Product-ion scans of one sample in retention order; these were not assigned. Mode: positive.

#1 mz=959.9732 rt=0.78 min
MZ,Relative
712.6131,114
775.6527,96
785.1820,79
800.3322,224
841.2993,103
843.9935,118
959.9660,1000

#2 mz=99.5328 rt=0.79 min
MZ,Relative
87.2795,488
88.0316,586
90.5268,804
97.0295,525
97.5298,426
99.5320,1000

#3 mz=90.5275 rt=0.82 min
MZ,Relative
88.0246,1000

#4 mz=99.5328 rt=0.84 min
MZ,Relative
82.0156,307
88.0238,707
97.0170,304
97.0305,1000

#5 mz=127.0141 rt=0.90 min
MZ,Relative
84.9610,194
89.9614,224
89.9928,244
99.0038,1000
115.0070,158
116.9408,136
118.0092,224

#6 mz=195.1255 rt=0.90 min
MZ,Relative
89.0641,138
107.0691,117
133.0891,175
135.0557,124
151.0926,124
158.9705,250
173.9634,149
175.9712,124
176.9801,1000
177.0074,110
177.1091,169
177.9825,182
185.0766,107
195.1246,934

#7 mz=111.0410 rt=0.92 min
MZ,Relative
74.9781,1000
88.0230,936
90.9900,347
97.0285,758
109.1225,129

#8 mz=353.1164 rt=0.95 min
MZ,Relative
120.9815,103
157.0825,79
190.0480,84
191.0613,131
205.9192,95
237.0636,161
263.0808,184
301.9077,79
307.1076,1000
308.1145,174
308.9083,119
311.8785,81
329.8940,94
330.8773,92

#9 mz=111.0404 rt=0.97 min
MZ,Relative
79.0172,180
83.0512,795
87.0043,771
88.0245,1000
97.9033,262
98.1008,205
101.1162,336
109.0392,754

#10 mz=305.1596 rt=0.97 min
MZ,Relative
159.0943,58
183.0530,68
221.0602,53
226.8963,57
228.8791,82
230.9343,96
259.0088,45
266.8927,107
275.1462,53
280.9236,74
281.9345,73
286.1470,61
286.9372,117
305.1606,1000

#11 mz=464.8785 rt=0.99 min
MZ,Relative
271.9238,235
314.8539,425
316.8583,237
332.8684,386
350.8730,309
376.8120,374
392.8195,327
392.8501,221
411.8432,301
423.3220,211
428.8469,489
436.8655,215
446.8620,1000
464.8744,890

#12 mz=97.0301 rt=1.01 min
MZ,Relative
82.1969,1000

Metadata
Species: Homo sapiens
Acquired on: maXis
Sample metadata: extract: ethanol-water 1:1; material: facial skin swab; clinical group: healthy; method: C18 reverse phase, ESI positive, maXis
Project: Shiseido skin samples
Keywords: skin, beauty products
Accession: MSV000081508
